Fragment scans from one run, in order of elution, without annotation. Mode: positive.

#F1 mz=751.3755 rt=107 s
226.1625[8],244.1663[36],280.1204[9],301.1870[14],380.1470[10],469.2782[9],522.1696[10],526.3006[17],682.2253[8],751.3740[100]

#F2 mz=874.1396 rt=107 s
115.0891[7],166.0860[47],207.1071[12],251.1373[5],253.1190[100],254.1171[16],276.1157[6],472.2129[8],622.0277[83],623.0320[16]

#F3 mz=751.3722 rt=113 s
226.1541[12],244.1653[13],283.1025[10],301.1867[15],302.1906[7],352.1588[7],380.1546[12],451.1947[12],469.2731[14],751.3728[100]

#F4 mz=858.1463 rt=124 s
120.0808[6],166.0852[37],167.0878[4],237.1234[42],238.1225[6],622.0294[100],623.0300[10],624.0284[3],625.0327[3],643.9976[2]

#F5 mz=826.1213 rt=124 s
146.0594[2],188.0697[40],189.0736[5],205.0969[13],622.0291[100],623.0302[16],624.0396[3]

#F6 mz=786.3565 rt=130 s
141.1040[12],205.0963[13],311.1640[12],331.1580[33],339.1632[24],396.1900[15],501.2276[100],502.2307[55],624.3005[14],786.3661[45]

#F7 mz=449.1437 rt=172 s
85.0294[32],86.0994[37],120.0794[26],177.0187[26],177.0539[39],195.0280[100],219.0308[25],245.0435[67],263.0539[57],303.0860[72]

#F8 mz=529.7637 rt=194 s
86.0973[100],120.0795[33],132.1029[30],136.0740[43],147.0778[28],159.0903[20],185.1006[19],217.1332[61],227.0993[22],431.1922[20]

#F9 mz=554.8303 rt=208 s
86.0950[100],120.0820[55],219.1465[31],231.1685[32],247.1489[36],274.1558[41],303.1568[27],320.6824[64],383.2074[32],424.2335[48]

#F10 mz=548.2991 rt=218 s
86.0965[68],120.0820[28],136.0754[69],165.0563[59],182.0799[100],295.1652[36],339.2022[63],410.2322[28],470.2472[36],542.2814[33]

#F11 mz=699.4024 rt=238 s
86.0976[44],183.1484[100],211.1460[42],231.1712[15],324.2267[29],356.1592[57],357.1628[14],441.2502[28],441.3058[18],469.2389[32]

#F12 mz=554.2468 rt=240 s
84.0826[2],184.0797[2],326.1992[1],337.2481[2],500.2379[2],518.2280[4],536.2335[15],537.2394[6],539.2427[2],554.2455[100]

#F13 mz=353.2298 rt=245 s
95.0862[16],149.1001[9],171.1028[15],175.1142[10],185.0798[10],185.1292[14],197.1048[9],215.1792[9],286.0883[10],353.2299[100]

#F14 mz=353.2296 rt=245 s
81.0697[9],107.0609[6],119.0857[8],138.9798[8],155.0804[6],198.1343[7],208.1420[10],286.9757[7],287.1166[9],353.2308[100]

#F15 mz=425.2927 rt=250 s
145.1022[32],157.1046[17],223.1489[22],245.1456[21],253.1991[19],259.9579[18],311.2033[20],353.2511[100],354.2486[36],371.2595[42]

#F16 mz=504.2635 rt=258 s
211.1513[9],229.1644[8],233.0678[11],326.1899[8],350.3973[10],353.2497[7],444.1871[8],464.2225[9],487.2587[11],504.2622[100]

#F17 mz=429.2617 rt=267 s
120.0814[10],121.0991[7],131.0019[6],144.0881[6],147.1153[5],159.1119[6],173.1309[6],260.0973[7],353.2441[5],429.2636[100]

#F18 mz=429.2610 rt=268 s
120.0820[4],152.0569[4],257.9556[4],288.0674[4],311.1955[5],319.2467[4],353.2444[6],372.2625[5],427.2221[13],429.2582[100]

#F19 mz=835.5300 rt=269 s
86.0967[8],120.0827[16],300.1629[7],301.1643[8],429.2634[100],430.2667[33],447.2750[8],531.2012[7],696.7789[7],746.7972[7]

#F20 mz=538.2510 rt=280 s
98.9757[6],104.1054[11],184.0750[41],185.0744[7],250.2276[6],302.2177[6],434.1779[9],520.2465[10],521.2329[8],538.2518[100]

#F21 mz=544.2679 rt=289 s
195.0293[5],285.0643[6],297.9442[5],372.7551[5],405.9396[5],463.2305[6],498.2077[5],527.2644[7],527.3027[5],544.2722[100]

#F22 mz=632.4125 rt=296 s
337.2528[4],355.2638[100],356.2665[29],373.2736[22],374.2756[7],447.2431[17],448.2455[4],465.2520[21],466.2553[8],483.2630[5]

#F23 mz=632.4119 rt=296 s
337.2528[6],355.2626[100],356.2661[34],357.2684[5],373.2736[23],374.2776[7],431.2771[6],447.2416[14],465.2519[24],466.2577[7]

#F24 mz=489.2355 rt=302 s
80.9484[42],263.0474[58],429.2324[55],431.2747[86],432.2715[36],447.2386[57],453.2629[45],456.2508[35],465.2541[100],483.2590[50]

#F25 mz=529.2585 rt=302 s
179.1060[5],351.4207[6],354.8755[5],355.2669[10],431.2747[100],432.2796[29],433.2777[7],448.2382[5],456.3308[5],465.2541[9]

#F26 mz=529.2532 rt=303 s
330.1911[8],355.2651[9],358.7844[8],431.2783[100],432.2787[31],433.2774[11],449.2844[16],465.2543[11],487.2537[9],526.3891[8]

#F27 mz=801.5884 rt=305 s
161.1291[8],245.1535[14],275.1976[12],355.2631[100],356.2659[29],357.2801[81],358.2798[21],373.2737[41],374.2751[13],415.2856[12]

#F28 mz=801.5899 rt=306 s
145.0996[11],189.1664[13],213.1579[10],275.1992[8],355.2628[100],357.2780[43],358.2857[13],373.2719[43],374.2801[11],488.7702[8]

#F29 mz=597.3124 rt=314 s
124.0791[10],288.9350[11],331.1442[13],389.1516[12],414.9969[10],441.4538[10],489.0300[10],525.2555[11],584.0740[10],597.3151[100]

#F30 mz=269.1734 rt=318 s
95.0772[11],116.9513[13],136.0745[12],138.1287[9],138.9744[10],158.1924[9],186.2205[100],211.0440[9],224.1247[11],247.1178[9]

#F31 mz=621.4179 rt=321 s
331.9523[14],351.9599[13],393.9682[24],413.9740[15],415.9705[11],455.9873[23],475.9943[23],477.9884[44],540.0060[100],558.0171[40]

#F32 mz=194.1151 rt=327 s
77.0387[9],90.9030[11],107.0467[70],108.0510[8],108.9977[8],135.0439[100],136.9302[21],137.1343[8],141.9678[7],188.9196[10]

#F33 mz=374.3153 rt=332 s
95.0611[27],101.0581[32],145.1030[38],159.1143[29],171.1134[31],186.1365[30],199.1481[47],213.1607[38],254.1963[27],355.2646[100]

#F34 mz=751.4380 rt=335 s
215.8943[14],229.1360[15],263.1366[15],358.8235[13],437.1926[100],438.1885[22],521.9471[20],579.8904[14],602.7410[15],655.1522[15]

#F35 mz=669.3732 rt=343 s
104.1052[2],282.2049[2],313.2103[2],329.2342[2],363.1293[2],558.0149[2],579.3196[2],597.3101[4],607.1354[2],669.3733[100]

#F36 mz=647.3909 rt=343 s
132.0425[29],150.0531[29],151.0588[19],269.0984[19],341.1472[15],393.3057[16],413.2029[100],415.2195[18],572.1131[16],614.3024[17]

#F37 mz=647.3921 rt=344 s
132.0445[44],150.0538[39],292.0724[14],341.1509[23],355.2691[19],388.2451[18],413.2063[100],467.0119[17],500.2375[13],549.1545[14]

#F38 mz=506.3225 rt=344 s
104.1063[14],124.9999[12],136.0901[14],184.0716[100],185.0743[24],417.2345[13],429.2318[25],447.2434[36],465.2514[20],488.2832[20]

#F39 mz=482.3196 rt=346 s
86.0976[10],123.0549[11],129.1036[11],184.0715[100],208.9049[12],218.9456[10],338.9017[10],377.3007[13],389.1642[10],427.2019[16]

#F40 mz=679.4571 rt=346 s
86.0950[14],293.0959[15],316.0038[14],342.1060[14],343.0068[16],421.4157[13],467.8527[15],514.1527[15],632.0281[24],679.4624[100]

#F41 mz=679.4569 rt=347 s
238.1767[13],254.9577[12],321.0428[11],334.1485[12],370.0303[16],425.9434[12],481.9332[12],517.0852[14],616.9968[14],679.4559[100]

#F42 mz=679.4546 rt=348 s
133.1076[9],163.1498[18],190.9116[9],202.1040[9],249.9883[9],330.9377[9],391.1521[9],436.9913[10],525.7037[11],679.4612[100]

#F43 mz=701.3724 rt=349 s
152.9355[10],162.9677[12],253.0168[11],323.1261[14],339.9947[13],455.2780[12],576.1992[11],603.7061[13],616.9951[10],701.3696[100]

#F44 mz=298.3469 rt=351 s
171.1187[9],184.1868[7],186.2215[63],187.2232[16],199.0670[7],206.8909[6],227.1772[8],238.1307[8],282.2888[6],298.3443[100]

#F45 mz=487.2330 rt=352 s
149.1309[14],357.0443[12],357.2730[14],409.1752[19],410.1883[23],411.1992[100],412.1984[14],429.2032[39],430.2108[14],447.2140[18]

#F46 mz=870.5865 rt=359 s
216.0637[4],306.2781[7],337.2736[100],338.2769[22],417.2390[5],460.2817[26],461.2835[6],478.2931[91],479.2950[19],480.2979[5]

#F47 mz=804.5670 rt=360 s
357.2784[6],413.2688[2],415.2823[100],416.2851[19],433.2923[18],434.2959[3],608.4206[5],608.9236[4]

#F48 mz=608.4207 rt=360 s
339.2691[4],357.2790[100],358.2821[26],359.2838[4],403.2675[6],431.2469[12],432.2504[4],449.2579[24],450.2626[8],467.2701[11]

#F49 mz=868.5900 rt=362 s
337.2737[11],473.2428[8],475.7924[100],476.2939[65],476.7988[25],477.2994[6],477.7902[6],478.2916[42],479.3010[8],520.3406[6]

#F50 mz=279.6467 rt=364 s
104.1070[43],112.9915[41],124.9992[18],162.9478[13],180.9563[19],184.0729[100],192.9566[13],210.9693[16],228.9782[17],240.0985[17]

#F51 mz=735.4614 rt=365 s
104.1059[42],339.1937[10],416.2773[13],483.2465[16],502.3229[16],520.3306[11],539.3134[100],539.8130[67],540.3215[17],542.3197[41]

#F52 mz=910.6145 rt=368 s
104.1083[21],146.9808[20],184.0741[20],459.2481[42],460.2486[9],461.2632[6],515.3041[6],518.3242[100],519.3275[21],520.3380[45]

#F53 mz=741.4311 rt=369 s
184.0759[4],215.1418[2],241.0974[1],331.1435[2],669.3715[3],677.3737[1],737.4980[7],738.5103[4],739.4976[2],741.4290[100]

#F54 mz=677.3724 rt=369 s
80.9474[10],166.0837[9],184.0748[21],317.1517[8],328.3900[9],506.1917[9],515.3050[10],542.1032[9],622.0316[10],677.3641[100]

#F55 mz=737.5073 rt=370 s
184.0712[19],217.0163[13],329.0646[13],342.2095[11],387.9681[11],449.2627[11],452.1238[12],519.0322[10],547.1411[12],737.5033[100]

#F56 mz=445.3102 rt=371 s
113.0667[7],136.1192[8],167.0407[7],183.1078[10],253.0062[7],278.9039[7],347.1313[7],378.2612[9],443.3367[10],445.3105[100]

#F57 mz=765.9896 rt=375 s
104.1069[52],459.2473[39],460.2575[8],485.7746[8],496.3375[20],515.3138[14],515.8130[10],518.3215[100],519.3333[18],763.9832[6]

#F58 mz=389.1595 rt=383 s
91.0557[55],124.9983[21],211.0221[83],212.0243[23],229.0376[65],247.0447[100],269.0345[20],287.0555[57],305.0616[23],323.0847[39]

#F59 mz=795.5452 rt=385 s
82.9477[4],151.1271[4],164.9260[4],215.1417[4],228.1372[3],315.1851[4],420.2780[4],486.2778[4],606.9673[4],795.5487[100]

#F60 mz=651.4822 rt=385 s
116.0695[26],144.0789[12],380.3310[100],381.3283[14],382.3446[30],383.3537[11],392.3281[14],409.3579[36],437.3466[11],508.4289[16]

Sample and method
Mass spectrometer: maXis
Study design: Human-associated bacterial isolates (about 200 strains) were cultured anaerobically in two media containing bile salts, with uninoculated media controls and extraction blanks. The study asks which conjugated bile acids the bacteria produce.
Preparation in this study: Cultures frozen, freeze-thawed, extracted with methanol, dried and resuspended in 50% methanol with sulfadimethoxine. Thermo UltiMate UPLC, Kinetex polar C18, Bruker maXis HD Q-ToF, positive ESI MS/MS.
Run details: time: 72 h anaerobic incubation; extract: methanol; run type: medium control; method: polar C18 reverse phase, positive ESI, maXis Q-ToF
Title: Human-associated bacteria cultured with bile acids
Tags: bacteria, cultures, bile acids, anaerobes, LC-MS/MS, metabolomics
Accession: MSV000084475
